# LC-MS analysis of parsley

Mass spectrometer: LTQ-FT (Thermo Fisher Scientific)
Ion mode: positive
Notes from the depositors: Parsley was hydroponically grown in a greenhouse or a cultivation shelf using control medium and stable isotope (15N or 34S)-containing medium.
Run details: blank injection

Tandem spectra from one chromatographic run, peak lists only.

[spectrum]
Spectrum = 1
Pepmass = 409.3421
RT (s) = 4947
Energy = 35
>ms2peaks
193.129(23), 276.266(24), 321.378(31), 335.343(26), 339.386(84)
347.336(22), 349.206(53), 351.222(40), 356.314(403), 357.366(143)
363.107(25), 374.230(994), 375.383(46), 391.315(999), 392.368(705)

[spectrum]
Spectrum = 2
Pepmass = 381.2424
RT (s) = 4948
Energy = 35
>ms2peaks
207.130(23), 208.946(33), 265.207(24), 281.181(44), 293.036(54)
319.147(24), 321.217(35), 335.257(35), 345.055(46), 363.320(999)

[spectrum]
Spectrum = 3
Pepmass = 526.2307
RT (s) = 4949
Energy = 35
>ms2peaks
223.139(83), 296.943(63), 321.137(51), 322.296(116), 326.327(103)
353.976(79), 380.334(95), 407.056(82), 438.689(79), 448.991(51)
451.271(145), 454.170(65), 464.310(175), 466.372(201), 491.427(67)
492.976(82), 494.423(51), 495.134(58), 508.164(999), 509.387(323)
511.493(56), 522.289(116)

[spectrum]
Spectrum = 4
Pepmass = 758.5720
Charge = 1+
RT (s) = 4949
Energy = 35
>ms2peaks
274.096(358), 280.846(610), 293.037(682), 299.315(353), 312.146(335)
354.389(273), 377.442(244), 401.407(379), 415.414(241), 428.977(633)
478.460(520), 496.316(451), 502.384(410), 515.521(272), 585.405(327)
614.328(464), 683.818(588), 712.063(742), 723.572(367), 724.467(264)
739.794(252), 740.628(999)

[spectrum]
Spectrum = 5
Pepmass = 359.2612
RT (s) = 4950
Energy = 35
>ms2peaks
123.074(42), 132.935(21), 136.876(22), 179.195(20), 182.140(22)
210.862(25), 241.266(31), 271.279(26), 287.024(24), 315.156(66)
341.203(999), 342.273(86)

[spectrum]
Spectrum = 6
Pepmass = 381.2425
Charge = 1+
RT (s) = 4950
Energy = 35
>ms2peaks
193.120(20), 267.098(24), 279.294(26), 319.216(38), 321.295(28)
323.045(50), 335.360(33), 345.271(45), 362.749(104), 363.378(999)

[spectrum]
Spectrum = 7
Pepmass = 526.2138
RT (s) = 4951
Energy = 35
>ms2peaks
192.885(175), 237.282(187), 292.814(191), 295.093(395), 297.226(273)
317.897(189), 338.015(221), 349.263(222), 365.219(252), 390.411(212)
392.392(145), 435.404(383), 456.217(174), 465.434(210), 468.818(152)
480.699(155), 481.521(468), 495.371(235), 496.381(177), 507.439(706)
508.518(999), 509.215(342)

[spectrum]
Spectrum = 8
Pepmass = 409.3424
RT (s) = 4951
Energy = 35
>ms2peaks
220.229(23), 264.325(22), 293.153(22), 321.286(30), 339.363(118)
349.306(42), 351.305(112), 356.322(520), 357.352(185), 374.283(999)
375.295(64), 390.699(79), 391.320(872), 392.406(939)

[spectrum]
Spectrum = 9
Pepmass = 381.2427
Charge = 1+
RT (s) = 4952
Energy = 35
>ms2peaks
223.111(24), 293.178(40), 307.185(44), 319.331(29), 321.355(43)
323.280(59), 363.272(999)

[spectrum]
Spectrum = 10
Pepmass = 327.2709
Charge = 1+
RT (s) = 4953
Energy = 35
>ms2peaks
122.992(54), 137.104(28), 174.888(112), 177.090(35), 181.095(62)
182.979(32), 197.080(61), 201.093(35), 215.072(40), 237.051(43)
239.178(29), 246.953(32), 249.121(43), 250.982(258), 252.968(465)
255.152(162), 283.102(47), 286.968(39), 293.070(57), 297.224(27)
311.252(999), 312.286(60)

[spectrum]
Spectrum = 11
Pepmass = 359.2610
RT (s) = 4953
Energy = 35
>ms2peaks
123.097(33), 133.001(23), 136.956(29), 148.942(30), 247.181(51)
251.162(132), 253.198(28), 273.179(31), 285.170(33), 298.935(37)
323.192(29), 341.192(999), 342.249(35), 344.839(28)

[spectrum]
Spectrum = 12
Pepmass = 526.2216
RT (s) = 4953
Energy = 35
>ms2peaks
192.039(336), 218.037(265), 263.296(274), 284.124(416), 321.149(302)
327.114(330), 368.249(319), 394.222(360), 414.041(274), 414.886(381)
444.925(302), 452.365(390), 463.303(348), 466.456(999), 467.784(268)
480.365(471), 484.882(581), 489.518(268), 507.332(337), 508.375(812)
509.307(841), 516.871(283)
